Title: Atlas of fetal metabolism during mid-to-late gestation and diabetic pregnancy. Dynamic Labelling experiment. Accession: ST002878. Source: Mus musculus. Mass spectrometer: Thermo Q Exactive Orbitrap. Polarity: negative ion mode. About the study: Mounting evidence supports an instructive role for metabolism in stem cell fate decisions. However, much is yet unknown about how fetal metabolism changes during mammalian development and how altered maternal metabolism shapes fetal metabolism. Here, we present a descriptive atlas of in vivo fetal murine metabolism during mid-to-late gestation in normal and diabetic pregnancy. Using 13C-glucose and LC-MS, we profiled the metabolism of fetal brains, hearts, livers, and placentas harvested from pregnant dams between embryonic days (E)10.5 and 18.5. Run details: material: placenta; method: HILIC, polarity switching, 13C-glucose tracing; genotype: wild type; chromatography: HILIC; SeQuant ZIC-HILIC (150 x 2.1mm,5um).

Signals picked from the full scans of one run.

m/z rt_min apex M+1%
250.9565 10.81 2.9e4 -
354.9413 10.81 2.6e4 -
424.0879 10.81 2.5e4 -
228.9743 10.81 2.2e4 -
340.9465 10.81 2.0e4 -
208.0967 10.81 1.5e4 -
173.0807 10.81 1.4e4 -
137.0230 10.81 1.3e4 -
503.9576 10.87 7.2e4 -
746.0087 10.87 3.4e4 -
525.9393 10.87 2.8e4 -
402.0094 10.87 2.0e4 -
189.0395 10.87 1.7e4 -
527.9682 10.87 1.6e4 -
131.0812 10.92 1.8e5 -
301.5303 10.92 1.6e5 22
648.0315 10.92 1.1e5 31
629.0599 10.92 7.1e4 35
632.0700 10.92 5.8e4 -
724.0266 10.92 4.4e4 -
670.0125 10.92 3.0e4 -
303.0355 10.92 2.7e4 -
708.0418 10.92 2.6e4 -
642.0235 10.92 2.6e4 -
837.1370 10.92 2.5e4 -
664.0059 10.92 2.1e4 -
83.0124 10.92 9.7e3 -
78.9576 10.98 1.9e5 -
175.0234 10.98 1.3e5 -
205.0341 10.98 8.2e4 -
264.9511 10.98 7.3e4 -
157.0129 10.98 5.7e4 -
398.9542 10.98 3.5e4 -
220.8986 10.98 2.9e4 -
161.0919 10.98 2.2e4 -
166.9738 10.98 1.9e4 -
286.9331 10.98 1.8e4 -
198.9166 10.98 1.8e4 -
356.8971 10.98 1.4e4 -
458.9466 10.98 1.3e4 -
166.0602 10.98 1.2e4 -
241.0109 10.98 1.1e4 -
175.9451 10.98 1.0e4 -
168.0570 10.98 9.1e3 -
341.9976 11.03 2.1e5 19
234.9127 11.03 1.4e5 -
252.9234 11.03 8.6e4 -
308.0565 11.03 6.2e4 -
260.8916 11.03 5.6e4 -
363.9796 11.03 5.2e4 -
238.9094 11.03 5.1e4 -
366.9895 11.03 5.1e4 -
312.8902 11.03 4.9e4 -
187.1187 11.03 2.8e4 -
294.8796 11.03 2.3e4 -
376.9432 11.03 1.9e4 -
438.9465 11.03 1.8e4 -
382.9514 11.03 1.8e4 -
295.9655 11.03 1.7e4 -
217.9880 11.03 1.6e4 -
236.9096 11.03 1.5e4 -
276.8655 11.03 1.4e4 -
305.0459 11.03 1.4e4 -
414.8743 11.03 1.3e4 -
307.9941 11.09 2.8e4 -
360.8678 11.09 2.7e4 -
258.9026 11.09 2.3e4 -
256.8948 11.09 2.2e4 -
480.9286 11.09 1.7e4 -
368.0212 11.09 1.6e4 -
94.9823 11.09 1.4e4 -
312.9025 11.09 1.2e4 -
200.8989 11.09 1.1e4 -
280.8815 11.09 1.0e4 -
259.9698 11.09 9.5e3 -
224.9147 11.14 6.3e4 -
196.9276 11.14 4.1e4 -
136.9607 11.14 2.8e4 -
198.9353 11.14 2.2e4 -
240.8886 11.14 1.7e4 -
300.9018 11.14 1.6e4 -
246.0564 11.14 1.1e4 -
278.8767 11.14 9.0e3 -
286.0673 11.20 1.5e5 -
326.0596 11.20 5.7e4 -
154.9972 11.20 5.6e4 -
279.0718 11.20 3.5e4 -
116.9815 11.20 2.6e4 -
348.0413 11.20 2.3e4 -
298.8761 11.20 1.2e4 -
400.8603 11.20 1.1e4 -
221.9349 11.20 1.0e4 -
304.0600 11.25 1.6e5 -
117.0179 11.25 7.1e4 -
462.0653 11.25 3.9e4 -
333.0781 11.25 3.3e4 -
368.9980 11.25 2.8e4 -
134.8932 11.25 2.4e4 -
167.9430 11.25 1.7e4 -
214.9382 11.25 1.4e4 -
390.9800 11.25 1.2e4 -
274.9055 11.25 8.6e3 -
740.1853 11.31 1.0e5 32
554.0846 11.31 3.6e4 -
240.8699 11.31 3.3e4 -
236.9206 11.31 2.3e4 -
234.8712 11.31 2.2e4 -
237.8701 11.31 1.9e4 -
209.9331 11.31 1.2e4 -
141.0543 11.31 8.8e3 -
208.9334 11.37 1.1e5 -
153.0655 11.37 1.0e5 -
286.9112 11.37 4.8e4 -
210.9305 11.37 4.4e4 -
286.0124 11.37 3.5e4 -
615.0898 11.37 2.7e4 -
334.8949 11.37 2.2e4 -
166.0602 11.37 1.4e4 -
238.8998 11.37 1.1e4 -
178.9170 11.37 1.0e4 -
306.0756 11.42 1.1e5 -
464.0963 11.42 6.1e4 -
467.1063 11.42 4.0e4 -
420.8536 11.42 2.5e4 -
288.9081 11.42 1.9e4 -
438.8451 11.42 1.4e4 -
239.8704 11.42 1.4e4 -
209.0291 11.42 1.3e4 -
312.9130 11.42 1.3e4 -
209.0894 11.42 1.3e4 -
899.2860 11.42 1.2e4 -
282.9097 11.42 9.2e3 -
350.8691 11.42 8.8e3 -
228.9308 11.48 1.6e5 -
386.0322 11.48 1.1e5 -
565.9454 11.48 7.3e4 -
294.9028 11.48 3.2e4 -
238.8690 11.48 2.5e4 -
360.8865 11.48 2.3e4 -
277.9237 11.48 1.9e4 -
268.9236 11.48 1.3e4 -
382.8498 11.48 1.3e4 -
270.8875 11.48 1.2e4 -
380.9042 11.48 1.2e4 -
196.8939 11.48 1.1e4 -
294.9108 11.48 1.0e4 -
304.8999 11.48 1.0e4 -
220.8861 11.48 1.0e4 -
543.9637 11.54 1.5e5 -
134.9717 11.54 6.1e4 -
248.0225 11.54 4.5e4 -
583.1002 11.54 3.8e4 -
587.9273 11.54 3.2e4 -
396.8639 11.54 2.8e4 -
310.8767 11.54 2.4e4 -
264.9076 11.54 2.3e4 -
484.8780 11.54 1.7e4 -
325.1833 11.54 1.3e4 -
408.8896 11.54 1.3e4 -
305.2149 11.54 1.0e4 -
282.8991 11.54 1.0e4 -
166.0458 11.54 1.0e4 -
162.9591 11.59 1.4e5 -
320.8945 11.59 7.3e4 20
204.0324 11.59 5.7e4 -
206.9488 11.59 5.1e4 -
312.0104 11.59 4.9e4 -
358.8788 11.59 4.9e4 -
350.8594 11.59 3.8e4 29
377.9816 11.59 2.7e4 -
380.8605 11.59 2.6e4 -
126.0546 11.59 2.6e4 -
234.9315 11.59 2.5e4 -
297.9163 11.59 2.4e4 -
319.8981 11.59 2.1e4 -
237.9312 11.59 1.8e4 -
194.9510 11.59 1.8e4 -
436.8263 11.59 1.7e4 -
398.8717 11.59 1.6e4 -
347.9864 11.59 1.5e4 -
215.0546 11.59 1.4e4 -
174.0395 11.59 1.3e4 -
315.8844 11.59 1.3e4 -
332.8956 11.59 1.3e4 -
417.9742 11.59 1.2e4 -
458.8383 11.59 1.1e4 -
474.8404 11.59 1.1e4 -
168.0571 11.59 1.0e4 -
178.9018 11.59 9.8e3 -
579.0250 11.65 1.8e5 21
244.9048 11.65 5.4e4 -
156.9537 11.65 4.4e4 -
601.0071 11.65 4.2e4 -
585.0451 11.65 3.0e4 -
354.8773 11.65 2.3e4 -
173.0442 11.65 1.9e4 -
376.8600 11.65 1.9e4 -
293.8903 11.65 1.9e4 -
321.0104 11.65 1.5e4 -
172.9277 11.65 1.5e4 -
467.1394 11.65 1.4e4 -
357.8828 11.65 1.4e4 -
177.9018 11.65 1.2e4 -
103.9975 11.65 1.1e4 -
297.1521 11.65 9.7e3 -
246.9908 11.71 3.6e4 -
355.0969 11.71 1.3e4 -
133.9903 11.71 1.2e4 -
185.0443 11.71 1.1e4 -
250.0357 11.71 1.1e4 -
260.1284 11.71 8.6e3 -
367.1085 11.76 7.3e4 -
145.0129 11.76 1.8e4 -
345.1266 11.82 2.1e5 16
497.0636 11.82 1.8e5 20
244.1655 11.82 7.0e4 -
519.0454 11.82 5.4e4 -
259.9199 11.82 3.8e4 -
421.1217 11.82 3.3e4 -
443.1035 11.82 3.1e4 -
541.0271 11.82 2.7e4 -
201.0869 11.82 2.7e4 -
529.1606 11.82 2.4e4 -
214.1185 11.82 1.5e4 -
184.0602 11.82 1.1e4 -
86.0233 11.82 1.1e4 -
198.9531 11.87 1.3e5 -
356.1849 11.87 1.3e5 13
145.1015 11.87 8.7e4 -
507.1787 11.87 6.9e4 -
162.9563 11.87 5.5e4 -
145.1044 11.87 5.0e4 -
307.0280 11.87 4.9e4 -
154.0608 11.87 4.6e4 -
141.0656 11.87 4.4e4 -
397.0391 11.87 3.9e4 -
229.0794 11.87 3.8e4 -
379.0289 11.87 3.6e4 -
327.0480 11.87 3.1e4 -
491.2317 11.87 3.1e4 -
408.9965 11.87 3.0e4 -
343.0330 11.87 2.9e4 -
525.1124 11.87 2.9e4 -
163.0473 11.87 2.9e4 -
308.0983 11.87 2.7e4 -
349.0298 11.87 2.6e4 -
263.0672 11.87 2.0e4 -
145.0857 11.87 1.9e4 -
114.9348 11.87 1.7e4 -
386.1807 11.87 1.7e4 -
199.0600 11.87 1.7e4 -
235.1329 11.87 1.7e4 -
283.0413 11.87 1.6e4 -
461.1585 11.87 1.4e4 -
277.9305 11.87 1.4e4 -
127.0022 11.87 1.3e4 -
122.0233 11.87 1.3e4 -
172.9912 11.87 1.3e4 -
175.0600 11.87 1.2e4 -
541.0857 11.87 1.2e4 -
164.0339 11.87 1.0e4 -
99.0074 11.87 1.0e4 -
119.0335 11.87 9.9e3 -
122.0314 11.87 9.4e3 -
291.0542 11.92 1.8e5 10
419.1485 11.92 1.2e5 -
251.0615 11.92 1.1e5 -
115.9193 11.92 1.0e5 -
143.0812 11.92 9.6e4 -
181.0580 11.92 9.4e4 -
433.1430 11.92 9.4e4 -
287.0381 11.92 9.3e4 -
334.1406 11.92 9.2e4 -
269.0722 11.92 7.6e4 -
300.0543 11.92 6.7e4 -
459.1409 11.92 6.6e4 -
427.0068 11.92 6.3e4 -
457.0184 11.92 5.9e4 -
374.1329 11.92 5.4e4 -
455.1255 11.92 5.4e4 -
223.0868 11.92 5.1e4 -
481.2713 11.92 5.1e4 -
267.0356 11.92 5.1e4 -
329.1586 11.92 4.9e4 -
435.1222 11.92 4.4e4 -
351.1816 11.92 4.3e4 -
225.0820 11.92 4.2e4 -
238.1267 11.92 4.2e4 -
205.0760 11.92 4.0e4 -
199.0687 11.92 3.8e4 -
203.0555 11.92 3.4e4 -
369.1508 11.92 3.4e4 -
194.0897 11.92 3.3e4 -
379.0414 11.92 3.2e4 -
301.0646 11.92 2.9e4 -
345.0584 11.92 2.8e4 -
165.0629 11.92 2.8e4 -
173.0919 11.92 2.6e4 -
281.0301 11.92 2.5e4 -
504.9839 11.92 2.4e4 -
201.0635 11.92 2.4e4 -
230.0747 11.92 2.3e4 -
475.1149 11.92 2.2e4 -
170.0809 11.92 2.2e4 -
381.2019 11.92 2.2e4 -
389.0225 11.92 2.2e4 -
363.0266 11.92 2.0e4 -
385.0155 11.92 1.9e4 -
303.0118 11.92 1.8e4 -
476.1434 11.92 1.7e4 -
469.1512 11.92 1.7e4 -
367.0402 11.92 1.5e4 -
471.0986 11.92 1.4e4 -
127.0386 11.92 1.3e4 -
447.9928 11.92 1.3e4 -
128.0702 11.92 1.2e4 -
125.0594 11.92 1.1e4 -
215.0913 11.92 1.0e4 -
357.0256 11.98 8.3e4 -
448.9889 11.98 4.0e4 -
337.1846 11.98 3.2e4 -
440.1044 11.98 3.0e4 -
365.0148 11.98 2.5e4 -
482.9726 11.98 2.1e4 -
466.9992 11.98 2.0e4 -
241.0850 11.98 2.0e4 -
263.0795 11.98 1.9e4 -
478.9998 11.98 1.7e4 -
207.1378 11.98 1.5e4 -
240.1424 11.98 1.4e4 -
226.1075 11.98 1.4e4 -
560.9481 11.98 1.4e4 -
199.0964 11.98 1.3e4 -
269.1024 11.98 1.3e4 -
419.0335 11.98 1.2e4 -
526.9659 11.98 1.2e4 -
185.1169 11.98 1.2e4 -
140.9849 11.98 1.1e4 -
468.9887 11.98 1.1e4 -
276.9309 12.03 7.5e4 -
257.9238 12.03 5.2e4 -
327.0304 12.03 4.2e4 -
372.9993 12.03 3.1e4 -
488.9812 12.03 2.7e4 -
275.9344 12.03 2.1e4 -
480.0967 12.03 1.1e4 -
392.0304 12.03 1.1e4 -
285.0490 12.03 1.1e4 -
194.0810 12.03 8.9e3 -
258.9202 12.09 1.9e5 -
197.9567 12.09 4.1e4 -
397.0179 12.09 2.2e4 -
281.9017 12.09 1.8e4 -
210.0847 12.09 1.7e4 -
166.0603 12.09 1.5e4 -
377.1409 12.09 1.1e4 -
96.9869 12.14 1.3e4 -
167.0525 12.14 1.2e4 -
180.0652 12.14 1.1e4 -
172.9644 12.20 1.5e4 -
363.1726 12.25 2.4e4 -
347.2148 12.30 1.7e5 -
521.3257 12.30 1.3e5 -
362.1468 12.30 1.0e5 12
211.0591 12.30 1.0e5 -
156.9428 12.30 9.6e4 -
413.1605 12.30 8.5e4 -
315.0441 12.30 5.8e4 -
317.0234 12.30 5.6e4 -
251.0518 12.30 4.8e4 -
341.0420 12.30 4.7e4 -
271.0805 12.30 4.7e4 -
384.1286 12.30 4.6e4 -
194.0325 12.30 4.0e4 -
343.0621 12.30 3.9e4 -
284.0707 12.30 3.6e4 -
365.1905 12.30 3.2e4 -
337.0260 12.30 3.1e4 -
173.1092 12.30 2.7e4 -
476.9946 12.30 2.5e4 -
377.0359 12.30 2.4e4 -
295.0417 12.30 2.2e4 -
371.0389 12.30 2.0e4 -
132.0782 12.30 2.0e4 -
357.0158 12.30 1.9e4 -
437.0025 12.30 1.8e4 -
244.0780 12.30 1.5e4 -
532.9902 12.30 1.5e4 -
424.1210 12.30 1.5e4 -
218.0511 12.30 1.5e4 -
393.0210 12.30 1.4e4 -
111.0437 12.30 1.2e4 -
100.0390 12.30 1.2e4 -
507.0062 12.30 1.1e4 -
384.1910 12.36 1.8e5 18
301.0496 12.36 1.7e5 -
565.2897 12.36 9.4e4 -
174.1006 12.36 9.4e4 -
231.0619 12.36 6.9e4 -
485.0242 12.36 6.1e4 -
